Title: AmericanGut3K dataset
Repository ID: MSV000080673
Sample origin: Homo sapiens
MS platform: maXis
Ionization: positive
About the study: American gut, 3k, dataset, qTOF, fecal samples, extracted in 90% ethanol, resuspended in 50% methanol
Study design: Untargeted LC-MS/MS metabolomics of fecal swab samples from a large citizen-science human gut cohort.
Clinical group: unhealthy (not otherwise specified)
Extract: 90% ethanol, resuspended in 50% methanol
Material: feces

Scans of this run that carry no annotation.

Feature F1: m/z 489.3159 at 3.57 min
487.3903 999
133.0856 839
177.1126 575
89.0606 549
483.2791 461
166.0932 428
144.0777 424
487.2687 394
188.1031 348
480.8025 285
483.7783 238
472.2835 216
210.1212 188
445.3421 179
472.7917 166
221.1502 153
243.1521 141
276.1570 138
221.1406 128
376.2898 119
254.1446 112
489.3153 112
134.0891 106
90.0605 104
298.1674 102
458.7886 99
487.7619 97
230.1633 95
486.2698 91
168.9616 89
427.7654 87
481.8051 84
297.2153 82
353.2131 82
357.2035 82
486.2269 78

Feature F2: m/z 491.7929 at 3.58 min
89.0584 999
133.0861 929
177.1122 821
483.2788 702
188.1047 589
166.0906 495
254.1467 424
483.7786 369
491.7870 337
232.1305 313
484.2837 310
472.2868 298
210.1140 287
481.3076 222
265.1625 200
87.0448 185
298.1714 176
315.2374 172
221.1365 167
489.3676 150
297.2348 148
276.1504 146
211.1234 133
283.1726 130
134.0879 128
480.8012 128
309.1900 122
243.1504 119
475.2188 117
199.1306 111
222.1426 111
178.1152 100
144.0748 96
320.1799 91
440.2759 87
435.2138 85

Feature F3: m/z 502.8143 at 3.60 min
133.0853 999
89.0590 959
177.1135 461
501.2552 416
243.1503 277
221.1410 266
144.0756 241
188.1034 236
166.0899 178
199.1245 178
87.0442 170
501.2108 113
239.1487 112
155.0998 101
265.1645 97
472.7905 91
138.0946 88
484.2627 88
309.1881 85
287.1752 79
501.3042 79
481.2564 71
338.7029 68
90.0621 65
131.0696 65
175.0985 65
310.1937 64
459.2798 64
467.3187 64
469.6554 64
356.8668 62
210.1113 61
216.0807 61
132.0744 58
219.1199 56
472.2966 55

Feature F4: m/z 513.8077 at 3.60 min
133.0870 999
89.0599 940
505.2937 613
505.7954 567
232.1322 506
188.1011 362
276.1560 337
177.1104 316
166.0894 306
298.1702 253
254.1480 207
461.2585 200
502.8169 188
210.1172 173
144.0780 171
221.1399 143
506.2914 143
207.0515 114
298.6714 112
219.1252 99
199.1333 93
227.1386 93
462.2612 93
87.0453 91
469.6850 91
507.2693 91
226.1701 89
373.2060 89
503.3221 84
264.0843 82
297.1629 82
175.0946 80
335.2444 80
483.7712 80
510.7513 80
481.2628 78

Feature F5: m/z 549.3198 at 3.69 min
133.0868 999
89.0591 939
177.1141 544
210.1176 350
188.1031 335
221.1384 302
166.0915 233
276.1545 204
232.1347 200
199.1259 192
265.1749 158
155.1006 152
538.3281 147
254.1446 130
371.2243 107
283.1713 101
90.0623 99
144.0757 94
118.0892 86
178.1158 83
175.0967 79
87.0446 78
310.1902 78
327.1998 76
547.3270 71
102.0643 68
237.2117 68
124.0784 65
200.1288 62
86.0947 61
545.7772 61
208.1379 60
459.2822 57

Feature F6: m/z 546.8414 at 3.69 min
133.0856 999
89.0588 785
177.1112 554
232.1280 295
144.0757 284
237.2118 269
545.2914 251
210.1188 215
166.0893 191
243.1503 191
188.1023 182
221.1392 160
87.0427 152
254.1440 143
538.3365 143
265.1652 141
155.1006 140
241.1325 135
331.2304 135
131.0696 123
309.1877 96
195.1232 93
159.1157 81
239.1517 80
283.1783 80
199.1290 78
317.7051 75
332.2291 75
544.3212 74
313.2210 68
546.8392 66
123.0860 62
295.7667 62
122.0665 60

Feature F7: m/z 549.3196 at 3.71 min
89.0592 999
133.0873 676
166.0905 420
237.2090 343
534.2207 278
199.1354 229
210.1138 219
221.1362 211
188.1054 206
254.1444 204
243.1490 176
524.2601 176
276.1533 149
342.2021 142
219.1236 137
518.1951 129
393.2094 124
547.3460 122
177.1136 117
80.0548 104
516.2183 104
230.1496 102
481.2664 94
549.3214 94
190.0671 92
231.1326 92
142.0685 87
217.1050 87
232.1296 87
409.2196 87
155.0975 85
298.6716 85
540.2853 85
237.8118 82
344.2190 82
117.0930 80

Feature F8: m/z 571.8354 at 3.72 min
133.0859 999
89.0589 978
177.1128 642
221.1378 406
166.0919 248
87.0430 247
569.3141 235
232.1291 234
188.1070 222
569.3627 147
254.1468 141
102.0668 139
199.1224 123
552.2348 120
210.1156 111
92.0686 110
243.1510 105
144.0791 104
570.2266 94
561.3634 79
178.1169 78
468.1821 69
507.2824 69
397.2216 66
170.0671 65
567.3170 65
239.1541 64
309.1942 64
177.0882 61
266.1528 61
380.1384 61
551.3025 59
560.8650 59
222.1425 58
490.3799 58
564.2935 58

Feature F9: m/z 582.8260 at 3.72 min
582.8267 999
133.0843 438
579.8517 436
89.0586 337
580.3456 272
571.3384 248
571.8311 210
193.0533 168
232.1282 151
580.2940 148
177.1119 135
221.1416 133
579.3188 119
144.0776 89
134.0909 81
188.1014 80
580.8433 75
149.0238 70
166.0889 70
210.1111 70
563.2750 65
572.3345 64
194.0543 61
298.1651 52
581.2633 47
318.7978 44
521.2928 44
175.0961 43
237.0751 43
572.2911 43
537.3025 40
575.2258 39

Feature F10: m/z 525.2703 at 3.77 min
349.2362 999
331.2277 964
313.2190 493
253.1952 449
301.2122 433
87.0430 373
89.0583 332
350.2445 329
319.2227 234
296.2068 215
223.1551 205
159.1146 199
283.2062 199
295.2072 199
302.2188 199
332.2251 171
333.2280 171
507.2726 164
177.1117 158
227.1791 155
410.2672 152
428.2819 152
508.2589 152
231.1435 149
311.1533 145
351.1857 142
185.1297 139
320.2320 133
411.2694 133
133.0886 130
523.2739 130
269.1588 126
192.0921 123
315.2319 123
476.4428 120
188.0624 117

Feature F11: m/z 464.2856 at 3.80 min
464.2801 999
133.0853 189
126.0236 170
89.0597 125
339.2715 111
201.1664 110
145.1019 109
147.1153 99
175.1490 93
462.3623 92
161.1340 75
144.0791 73
215.1830 69
368.1811 69
177.1287 62
462.2607 62
143.0800 57
149.1297 56
284.1117 54
293.2038 54
227.1842 53
121.1019 52
131.0838 49
314.1505 49
105.0709 48
156.0789 47
210.0671 47
122.1083 45
228.1467 45
417.2430 44
174.0740 43
216.1843 43
399.2669 43
112.1176 42
173.1424 40
135.1154 39

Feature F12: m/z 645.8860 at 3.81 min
133.0863 999
645.8911 835
89.0587 552
637.3613 515
177.1140 468
634.8961 463
637.8708 428
643.4034 390
643.8986 268
635.3985 207
221.1397 193
265.1646 183
644.0190 176
178.1186 155
526.2518 153
295.6878 143
635.8986 143
232.1293 141
527.2606 136
254.1439 132
188.1046 127
472.3014 122
276.1653 106
210.1216 103
568.8927 103
305.2293 101
319.1775 99
594.0156 99
634.8494 99
306.1037 96
464.2872 96
511.4065 96
375.1963 89
608.3984 89

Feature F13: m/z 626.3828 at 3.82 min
623.0314 999
624.0362 332
133.0857 128
177.1135 84
89.0587 68
541.0130 61
622.0261 60
221.1375 55
265.1678 47
245.9358 41
287.9450 36
199.1268 33
269.9359 32
559.0173 29
290.9341 29
155.0959 28
243.1522 28
624.3707 25
351.9664 25
529.3736 25
526.2531 24
274.9321 23
393.9752 23
478.9949 22
247.9351 22
168.1059 21
212.9166 21
267.9442 20
332.9517 20
124.0865 19
413.9759 19
416.9707 19
477.0005 18
331.9486 18
227.9292 17
131.0720 17

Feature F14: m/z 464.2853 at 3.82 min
464.2851 999
126.0201 261
177.1107 143
89.0582 128
339.2647 117
159.1177 104
133.0982 99
135.1181 82
121.1025 72
201.1653 70
117.0892 68
208.0661 68
302.1463 63
185.1297 62
462.2722 62
161.1320 59
461.7405 58
151.1084 55
175.1175 51
215.1776 50
311.2195 50
132.9987 48
165.0869 48
447.2926 48
149.1348 44
288.1307 44
256.1532 43
158.0851 42
177.1656 42
261.0192 42
321.2574 42
440.1475 42
453.0114 42
102.0673 41
145.0943 41
243.1537 40

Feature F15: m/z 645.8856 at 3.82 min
89.0589 999
645.8901 941
133.0866 694
199.1275 607
243.1547 557
644.0028 514
177.1117 399
637.3805 331
643.4119 305
87.0422 298
637.8741 291
643.9062 270
635.3934 234
254.1454 219
327.1971 198
526.2413 187
638.3753 183
526.2811 180
339.7162 176
221.1410 165
281.1660 158
547.3736 158
309.1870 151
643.6552 151
133.0555 147
397.2399 147
261.1212 144
113.0588 137
175.0983 137
252.1711 137
451.1751 126
520.2580 126
313.1439 122
380.1529 122
386.6974 122
634.8989 122

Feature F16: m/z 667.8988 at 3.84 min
667.9006 999
133.0841 389
221.1403 387
665.4219 356
659.3950 319
144.0786 225
193.0549 225
659.8925 178
177.1131 164
166.0915 143
80.0531 136
665.9177 134
204.0865 131
656.9069 129
657.9304 129
210.1160 122
656.9331 117
595.3223 115
651.3201 110
660.3978 108
320.6822 103
424.1901 103
496.2948 103
89.0605 101
353.2169 101
415.2520 101
162.0249 98
233.0702 91
262.1247 91
155.0971 89
252.9468 89
276.1468 82
395.2265 82

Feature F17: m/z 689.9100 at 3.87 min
681.9050 999
689.9117 939
89.0591 506
133.0832 429
687.4269 399
681.4026 382
687.9340 317
479.2245 309
177.1122 266
196.1786 214
221.1360 214
538.2982 206
595.3067 193
679.9213 189
582.2175 172
681.8508 172
241.1198 167
462.2658 167
504.2578 167
622.0159 167
678.9241 167
195.1153 163
575.2413 159
686.2748 159
661.3956 154
430.2406 150
639.7570 150
267.0247 146
351.1712 146
397.2538 146
405.1422 146
462.0184 146
682.0331 146
688.0858 146
338.0433 137
338.1515 137

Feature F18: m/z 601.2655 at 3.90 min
601.2706 999
180.1048 373
301.1147 267
255.1153 225
502.2323 189
241.1016 125
181.1090 103
131.0690 93
285.1280 88
299.1389 88
283.1078 84
505.2969 81
352.0906 76
372.1161 74
547.3401 74
302.1172 72
371.2287 70
157.0977 65
389.1669 64
175.0984 62
239.1176 60
462.1997 60
177.1096 58
484.7061 58
577.9833 57
133.0852 55
183.1009 55
210.0909 55
369.0981 55
89.0611 53
133.9702 53
210.1128 53
227.1174 52
452.2021 52
130.0486 50
256.0680 50

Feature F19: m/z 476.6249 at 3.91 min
89.0595 999
133.0871 752
177.1115 510
124.0809 397
102.0675 345
155.0996 291
87.0448 175
168.1111 151
221.1351 129
210.1176 127
80.0566 116
285.1222 102
243.1491 92
90.0645 85
199.1290 83
175.0935 81
432.2774 81
474.4211 78
146.0939 75
134.0866 73
203.1398 72
144.0873 68
206.7714 68
436.6682 66
176.1151 65
347.1169 65
444.2732 64
444.3318 64
299.1335 58
309.1854 57
131.0736 55
271.8405 55
285.1567 54
287.1833 52
459.7331 52
474.3571 52

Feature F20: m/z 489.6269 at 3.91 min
133.0851 999
166.0883 728
89.0589 615
177.1106 289
279.1716 210
124.0809 207
232.1308 207
487.2747 195
146.0947 174
210.1221 161
199.1352 155
144.0824 152
221.1411 146
396.3387 143
287.1458 137
213.1605 131
409.1368 131
487.1665 131
166.0625 128
271.1429 128
444.0073 128
326.2592 125
237.0841 119
254.1424 119
361.6601 119
212.1302 116
286.1794 116
433.6530 116
454.5190 116
227.1022 113
80.0544 110
97.0657 110
134.0865 110
190.0963 110
269.8342 110
222.1405 107

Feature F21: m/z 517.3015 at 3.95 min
462.2674 999
480.2782 356
463.2704 301
337.2531 232
498.2885 163
481.2805 112
126.0221 104
319.2417 81
464.2679 73
227.1424 60
338.2549 52
499.2948 45
213.1642 43
145.1013 40
209.1323 40
199.1485 39
208.0641 39
171.1172 37
227.1803 35
185.1320 35
482.2846 32
241.1967 28
133.0860 26
157.1016 23
159.1164 23
211.1469 21
465.2719 19
225.1642 18
183.1175 17
133.1011 17
295.2425 16
161.1323 16
228.1462 16
243.1712 14
500.2889 13
89.0594 13

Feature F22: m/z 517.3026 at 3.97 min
462.2675 999
480.2779 338
463.2707 271
337.2534 212
498.2890 139
126.0221 105
481.2803 100
464.2681 76
319.2419 58
227.1432 55
338.2563 54
213.1656 49
208.0636 43
209.1330 41
499.2899 40
227.1801 37
199.1480 37
482.2806 35
185.1317 31
211.1470 25
183.1177 24
500.2897 22
159.1166 22
145.1014 21
157.1006 21
465.2718 18
161.1327 17
197.1331 16
171.1164 16
143.0854 15
239.1794 15
243.1737 15
225.1642 14
352.1604 14
320.2480 14
147.1170 13

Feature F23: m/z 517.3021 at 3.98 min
462.2675 999
480.2782 294
463.2707 286
337.2536 269
126.0226 159
498.2884 117
319.2422 105
227.1438 103
464.2664 91
208.0643 90
481.2812 78
199.1483 70
213.1637 68
338.2562 68
185.1326 55
209.1331 53
227.1795 49
482.2823 45
157.1012 41
133.1002 38
159.1158 36
241.1954 36
211.1480 34
499.2906 32
171.1178 31
352.1569 27
183.1173 25
145.1006 24
320.2441 23
229.1604 21
295.2433 21
500.2852 21
241.1575 20
147.1181 20
187.1483 18
465.2685 18

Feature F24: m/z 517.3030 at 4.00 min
462.2669 999
480.2777 356
463.2708 298
337.2528 233
498.2891 147
126.0217 133
481.2812 110
464.2684 86
319.2417 64
227.1437 58
213.1647 49
208.0643 48
199.1483 48
338.2556 48
227.1792 42
185.1330 41
499.2926 38
209.1328 38
482.2801 37
159.1160 33
211.1493 24
171.1178 24
119.0852 22
225.1656 21
133.1021 20
229.1603 19
161.1323 18
241.1950 17
157.0999 17
183.1165 17
295.2419 16
465.2698 16
173.1330 16
169.1012 16
241.1596 15
145.1018 15

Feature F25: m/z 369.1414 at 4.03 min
337.1143 999
369.1446 512
131.0253 112
338.1249 85
84.0833 79
256.2376 73
367.2726 73
157.0066 69
177.1103 69
353.9461 69
155.0936 67
218.0358 67
343.7103 65
204.2240 61
329.1448 59
225.9283 55
186.0820 53
175.1304 51
347.6745 51
263.1619 49
209.1285 45
226.8808 45
236.1662 45
329.0943 45
345.1366 45
254.9220 43
353.2456 43
162.0593 41
271.2061 41
194.1114 39
241.1603 39
355.1296 37
254.0939 35

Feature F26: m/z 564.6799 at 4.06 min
155.0974 999
89.0588 837
177.1090 756
561.2605 756
221.1391 711
562.2565 594
561.3275 567
87.0427 522
547.3854 441
209.1300 378
133.0990 369
411.2156 369
135.1215 360
124.0769 351
147.1134 351
545.3804 351
389.1638 342
200.1245 324
240.1108 324
243.1303 324
175.1445 315
225.1307 315
346.1311 306
460.1183 306
97.1036 297
251.1856 297
165.1092 288
169.0472 288
384.2346 288
557.6557 288
302.2065 279
85.0266 270
212.1544 270
261.1449 270
265.1622 270
301.0277 270

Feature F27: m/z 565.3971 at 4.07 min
565.3977 999
563.3561 147
199.1240 84
89.0609 70
175.1231 64
133.0813 58
175.1467 48
562.2639 46
146.0888 44
155.1010 42
161.0127 40
183.1476 40
271.0721 39
165.0233 38
340.1451 38
266.1516 36
131.1100 35
384.6860 34
388.2794 34
181.1011 32
187.1158 32
267.1855 32
319.2547 32
337.2569 32
159.1088 31
520.2475 31
213.1359 30
325.1333 30
563.2624 30
87.0451 29
219.1359 29
225.1285 29
283.1353 29
412.2581 29
547.3907 29
548.4032 29

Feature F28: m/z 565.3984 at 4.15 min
565.3944 999
175.1202 101
563.3605 67
158.0923 46
494.3367 40
89.0606 38
353.2429 38
211.1491 37
253.1931 31
130.1012 30
511.3683 25
126.0229 24
478.3351 24
453.3392 24
265.1917 23
157.1038 23
547.3907 22
291.1798 21
527.1498 21
529.4092 21
434.8645 20
563.2775 20
149.0273 20
505.3752 20
495.3536 19
557.6168 19
133.0658 18
226.1681 18
232.1270 18
243.0999 18
197.1289 18
124.0788 17
266.1596 17
557.7455 17
161.0967 17
225.1711 17

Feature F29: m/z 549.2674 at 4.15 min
549.2670 999
373.2358 164
374.2364 74
497.3841 71
173.0802 69
145.1047 67
273.2282 60
547.3293 58
199.1164 57
547.2649 57
327.1641 56
515.3815 56
531.3267 56
547.3763 53
467.7538 50
498.3584 50
158.9102 47
417.2344 47
129.1005 46
227.1320 46
425.7488 46
259.0812 44
297.1257 44
536.1290 44
491.1579 43
218.0434 42
249.1221 42
283.0891 42
93.0689 40
102.0690 40
250.1501 40
292.2271 40
313.1370 40
543.9671 40
359.7297 39
301.8799 38

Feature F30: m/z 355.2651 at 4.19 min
355.2601 999
147.1173 182
135.1190 146
273.1865 113
241.1984 111
275.2024 101
143.0821 99
291.2418 99
93.0679 93
313.2016 87
81.0681 85
159.1153 85
245.1484 79
338.6743 79
124.9999 73
152.1126 73
303.1381 71
161.1300 69
288.1976 67
308.0857 67
145.0983 65
221.1443 65
228.9111 65
121.0658 63
271.1070 63
299.0922 63
319.2240 63
186.1414 61
345.1654 61
164.1298 59
199.1302 59
153.0721 57
165.1318 57
302.7994 57
304.1334 57
149.1327 55

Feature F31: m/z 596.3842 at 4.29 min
204.0866 999
222.0963 319
168.0645 228
186.0745 225
89.0585 199
80.0558 189
133.0872 160
205.0913 160
520.8186 150
148.0038 143
246.9830 137
475.2057 127
538.2497 124
136.0721 120
137.1307 120
269.1254 120
212.7839 114
207.0797 111
389.2815 111
501.3321 111
221.1187 107
285.1611 107
495.0128 107
199.1497 104
209.1538 104
342.0890 104
529.3282 104
123.0802 98
215.1762 98
436.1818 98
577.3553 98
126.0595 94
219.0157 94
593.2447 94
580.5992 91
139.0583 88

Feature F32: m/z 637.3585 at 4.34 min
461.3247 999
637.3529 910
462.3267 225
635.3585 88
204.0864 82
479.3282 77
635.2776 73
386.3108 57
634.3477 57
329.1555 56
177.1226 55
588.2530 54
404.3158 53
464.1845 53
575.8546 53
210.1211 50
503.3348 49
245.1860 48
473.3190 48
459.2699 47
477.2948 47
546.8354 47
463.3265 46
365.3078 45
385.2947 43
538.2388 43
126.0554 42
423.3282 41
458.3131 41
620.3499 41
188.0982 40
461.2398 40
271.1726 39
441.3122 39
521.3210 39
199.0279 38

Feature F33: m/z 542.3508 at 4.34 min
542.3492 999
349.2830 165
506.3350 153
171.1186 151
488.3120 149
367.2986 120
521.3250 120
526.2579 120
251.1827 116
299.2474 80
338.2599 80
455.3044 75
213.1589 73
253.2001 71
408.1850 71
131.0780 69
240.1805 69
410.2459 69
94.0282 67
99.9882 67
344.1698 67
420.1236 67
221.1397 65
326.1809 65
370.3128 65
391.2119 65
540.2161 65
237.1739 63
185.1310 61
362.2652 61
296.2466 59
400.2699 59
507.0358 59
120.0923 57
122.0646 57
320.2473 57

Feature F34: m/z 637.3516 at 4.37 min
461.3235 999
637.3531 947
462.3301 488
204.0856 284
635.2733 157
635.3609 140
126.0559 137
429.1633 132
261.1742 110
327.1351 102
635.4230 102
382.3427 100
413.2262 100
611.2578 100
493.2085 95
534.6437 95
129.9778 92
190.1602 87
93.0730 85
538.2484 85
228.1159 82
400.1338 80
337.1162 77
353.1674 77
371.8983 77
126.1001 75
240.1194 75
159.0735 72
233.0960 72
299.1366 72
344.1839 72
478.1797 72
124.0750 70
332.1355 70
538.0029 70
539.2586 70

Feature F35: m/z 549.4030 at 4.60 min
549.3993 999
413.2340 595
529.2107 460
493.1972 286
175.1180 279
395.2235 217
547.3629 187
89.0572 184
144.1017 184
511.1951 171
396.3254 138
486.1846 125
530.2250 125
547.3223 118
455.2956 115
273.1484 112
478.1758 112
291.2323 108
547.2335 108
472.2804 105
191.1406 99
372.1830 99
315.1447 95
353.1180 95
353.2254 95
455.3768 92
431.2695 89
194.0795 85
213.0256 85
249.0845 85
356.2872 85
389.2695 85
412.2834 85
533.3644 85
136.1186 82
235.1056 82

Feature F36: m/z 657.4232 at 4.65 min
165.0921 999
166.0984 316
427.3589 305
204.0903 179
445.3715 176
654.3524 122
189.1300 108
428.3499 102
379.1698 97
231.0557 94
341.1176 94
136.1212 88
163.0339 88
205.1227 88
133.0867 85
307.1570 85
179.0753 83
179.1058 83
89.0543 80
430.3216 80
431.1443 80
464.4246 80
638.7822 80
655.8860 80
273.1785 77
287.0093 77
409.2758 77
419.1208 77
137.0918 74
424.2383 74
179.1719 71
301.2246 71
320.2151 71
363.3036 71
627.8122 71
235.1452 68

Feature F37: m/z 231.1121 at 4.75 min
231.1146 999
184.2034 142
146.0871 136
176.1245 117
204.1234 92
174.0761 83
159.0879 78
222.1701 75
146.0553 72
173.0336 72
98.0603 69
134.0963 67
203.2221 67
188.0915 64
220.0269 64
171.0399 58
190.1055 58
189.0986 55
190.0244 55

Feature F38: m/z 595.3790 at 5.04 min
365.3208 999
383.3313 390
366.3234 372
541.3507 300
559.3643 219
542.3576 131
131.0836 124
147.1148 122
398.3167 110
402.3470 110
384.3502 104
188.0730 102
385.3413 101
401.3355 95
229.1611 79
575.3376 72
141.0186 70
309.2506 70
595.3797 70
256.1799 68
284.2462 68
384.3241 68
208.1749 66
533.3049 66
576.2283 63
207.0423 61
254.0990 61
315.1988 61
337.2487 61
382.3345 61
511.1833 61
577.3748 61
81.0672 59
109.0998 59
199.1444 59
560.3708 59

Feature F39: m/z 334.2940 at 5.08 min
334.2972 999
242.2487 233
286.2756 51
243.2504 30
254.2539 27
277.0003 27
311.0373 26
89.0605 24
202.9647 22
132.1022 22
279.7943 22
287.2750 21
255.2525 20
151.1502 19
308.1287 18
81.0686 18
118.0822 18
279.2306 17
123.1158 16
317.2079 16
141.0725 16
332.2739 15
88.0741 14
195.1362 14
330.0757 14
272.2636 13
111.1180 12
273.0837 12
134.0553 12
162.1163 11
159.0404 9

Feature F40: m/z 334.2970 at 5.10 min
334.2953 999
242.2497 325
286.2713 81
243.2553 65
107.0855 52
256.2635 50
242.2224 32
332.2866 31
258.0117 29
225.1635 25
295.0566 20
85.0654 19
138.0560 19
207.8245 19
223.2800 19
296.2295 19
225.0550 19
213.0795 18
285.9562 18
269.1239 17
207.0696 16
221.1521 16
162.9726 14
287.2783 14
132.1013 13
211.2266 13
316.2791 13
97.0981 12
